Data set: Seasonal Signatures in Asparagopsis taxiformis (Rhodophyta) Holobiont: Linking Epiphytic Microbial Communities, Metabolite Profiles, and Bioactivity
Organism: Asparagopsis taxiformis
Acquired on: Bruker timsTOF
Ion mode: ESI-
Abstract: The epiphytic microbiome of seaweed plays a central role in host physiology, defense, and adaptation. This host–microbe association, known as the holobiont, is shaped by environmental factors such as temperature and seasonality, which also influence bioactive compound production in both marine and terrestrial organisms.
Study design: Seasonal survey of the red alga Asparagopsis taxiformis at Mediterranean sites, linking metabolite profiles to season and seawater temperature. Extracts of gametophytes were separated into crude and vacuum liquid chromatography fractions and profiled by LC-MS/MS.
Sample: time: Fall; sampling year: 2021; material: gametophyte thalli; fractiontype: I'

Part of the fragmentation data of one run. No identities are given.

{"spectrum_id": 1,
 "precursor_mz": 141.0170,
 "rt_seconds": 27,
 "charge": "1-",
 "mz_array": [140.8727],
 "intensity_array": [100]}

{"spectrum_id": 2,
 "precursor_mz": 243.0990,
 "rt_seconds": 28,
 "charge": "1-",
 "mz_array": [107.0605, 109.0754, 121.0544, 124.9914, 126.9039, 131.0591, 149.0730, 182.8271, 182.9387, 184.8650],
 "intensity_array": [14, 31, 20, 90, 19, 14, 100, 14, 24, 28]}

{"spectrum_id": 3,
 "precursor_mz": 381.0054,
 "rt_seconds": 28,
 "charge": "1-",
 "mz_array": [126.9050],
 "intensity_array": [100]}

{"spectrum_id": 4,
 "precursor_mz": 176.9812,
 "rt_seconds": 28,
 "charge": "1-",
 "mz_array": [132.9917],
 "intensity_array": [100]}

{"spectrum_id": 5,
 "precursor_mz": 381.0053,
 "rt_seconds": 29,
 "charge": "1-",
 "mz_array": [126.9050],
 "intensity_array": [100]}

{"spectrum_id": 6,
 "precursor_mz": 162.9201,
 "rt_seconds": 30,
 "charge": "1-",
 "mz_array": [118.9763, 134.9694],
 "intensity_array": [100, 95]}

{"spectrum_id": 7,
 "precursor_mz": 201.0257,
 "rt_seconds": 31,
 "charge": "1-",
 "mz_array": [113.0465, 157.0357, 158.0388, 159.0137],
 "intensity_array": [25, 100, 11, 9]}

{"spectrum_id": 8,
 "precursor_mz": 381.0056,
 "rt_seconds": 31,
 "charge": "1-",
 "mz_array": [126.9050],
 "intensity_array": [100]}

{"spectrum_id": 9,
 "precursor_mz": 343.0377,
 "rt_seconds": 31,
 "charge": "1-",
 "mz_array": [126.9056, 157.0365, 178.9770, 200.8797, 201.0260, 202.0258, 212.9626, 226.8887],
 "intensity_array": [23, 8, 10, 7, 100, 18, 4, 4]}

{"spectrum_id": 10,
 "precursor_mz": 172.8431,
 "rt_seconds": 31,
 "mz_array": [101.0595, 113.0348, 128.8925],
 "intensity_array": [100, 67, 77]}

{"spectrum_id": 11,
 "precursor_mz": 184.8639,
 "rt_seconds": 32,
 "mz_array": [126.9048, 128.0335, 154.9237, 184.8651],
 "intensity_array": [100, 24, 24, 12]}

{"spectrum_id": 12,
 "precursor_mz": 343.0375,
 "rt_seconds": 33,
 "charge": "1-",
 "mz_array": [126.9045, 157.0362, 200.8822, 201.0256, 202.0281, 203.0248],
 "intensity_array": [10, 10, 5, 100, 15, 6]}

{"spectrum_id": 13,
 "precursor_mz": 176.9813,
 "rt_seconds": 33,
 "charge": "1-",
 "mz_array": [132.9917],
 "intensity_array": [100]}

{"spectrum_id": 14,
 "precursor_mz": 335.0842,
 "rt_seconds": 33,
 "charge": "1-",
 "mz_array": [113.0232, 126.9047, 130.8893, 141.0057, 173.0267, 176.9821, 253.0926, 275.0629, 276.0642, 277.0079],
 "intensity_array": [44, 58, 49, 67, 47, 42, 36, 100, 61, 39]}

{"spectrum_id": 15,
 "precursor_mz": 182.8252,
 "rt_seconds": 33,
 "mz_array": [124.9916, 126.9065, 178.9079, 180.8299, 182.8245],
 "intensity_array": [100, 37, 8, 14, 47]}

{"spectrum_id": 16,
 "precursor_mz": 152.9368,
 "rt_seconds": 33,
 "mz_array": [108.9463],
 "intensity_array": [100]}

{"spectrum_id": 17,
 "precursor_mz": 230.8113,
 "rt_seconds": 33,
 "mz_array": [126.9053, 171.0153, 230.8128],
 "intensity_array": [100, 8, 39]}

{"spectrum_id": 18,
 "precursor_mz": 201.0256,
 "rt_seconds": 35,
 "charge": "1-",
 "mz_array": [113.0462, 134.9695, 157.0353, 158.0369, 159.0167, 174.9885, 201.0270],
 "intensity_array": [61, 7, 100, 33, 14, 9, 8]}

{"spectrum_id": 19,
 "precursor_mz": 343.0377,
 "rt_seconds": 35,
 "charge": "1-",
 "mz_array": [126.9052, 157.0362, 178.9778, 201.0258, 202.0280],
 "intensity_array": [4, 12, 4, 100, 14]}

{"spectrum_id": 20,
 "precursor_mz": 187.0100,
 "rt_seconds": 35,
 "mz_array": [126.9057, 141.0000, 143.0197, 159.0140],
 "intensity_array": [95, 90, 100, 79]}

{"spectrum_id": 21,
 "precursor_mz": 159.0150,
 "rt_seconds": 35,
 "mz_array": [115.0231],
 "intensity_array": [100]}

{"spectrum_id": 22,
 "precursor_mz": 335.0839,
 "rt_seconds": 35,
 "mz_array": [126.9043, 141.0039, 183.0164, 184.1580, 192.9592, 275.0555, 275.0645],
 "intensity_array": [100, 92, 40, 40, 81, 63, 74]}

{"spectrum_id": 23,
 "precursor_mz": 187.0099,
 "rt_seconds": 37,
 "mz_array": [126.9055, 141.0051, 143.0189, 159.0150],
 "intensity_array": [30, 45, 100, 46]}

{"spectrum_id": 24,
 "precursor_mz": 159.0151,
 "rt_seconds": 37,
 "mz_array": [115.0259],
 "intensity_array": [100]}

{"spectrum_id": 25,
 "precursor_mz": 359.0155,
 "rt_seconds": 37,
 "mz_array": [145.9168, 173.0125, 174.9911, 201.0274, 217.0034, 218.0063, 276.9833],
 "intensity_array": [10, 13, 15, 28, 100, 10, 22]}

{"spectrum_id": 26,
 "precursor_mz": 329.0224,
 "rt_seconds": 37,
 "mz_array": [126.9062, 143.0212, 159.0175, 187.0098],
 "intensity_array": [42, 100, 19, 99]}

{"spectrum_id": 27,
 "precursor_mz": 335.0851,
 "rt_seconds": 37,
 "mz_array": [124.9969, 126.9043, 141.0042, 174.0257, 176.9821, 192.9564, 274.9523, 275.0649],
 "intensity_array": [42, 44, 100, 53, 59, 53, 42, 54]}

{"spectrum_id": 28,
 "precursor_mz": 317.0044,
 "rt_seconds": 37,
 "mz_array": [152.0356, 159.0157, 166.9467, 174.9953, 217.0065],
 "intensity_array": [40, 97, 45, 100, 40]}

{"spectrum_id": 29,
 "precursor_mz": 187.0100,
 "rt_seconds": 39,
 "mz_array": [126.9061, 143.0194, 159.0172],
 "intensity_array": [100, 57, 79]}

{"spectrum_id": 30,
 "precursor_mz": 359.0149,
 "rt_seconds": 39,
 "mz_array": [201.0263, 217.0030],
 "intensity_array": [24, 100]}
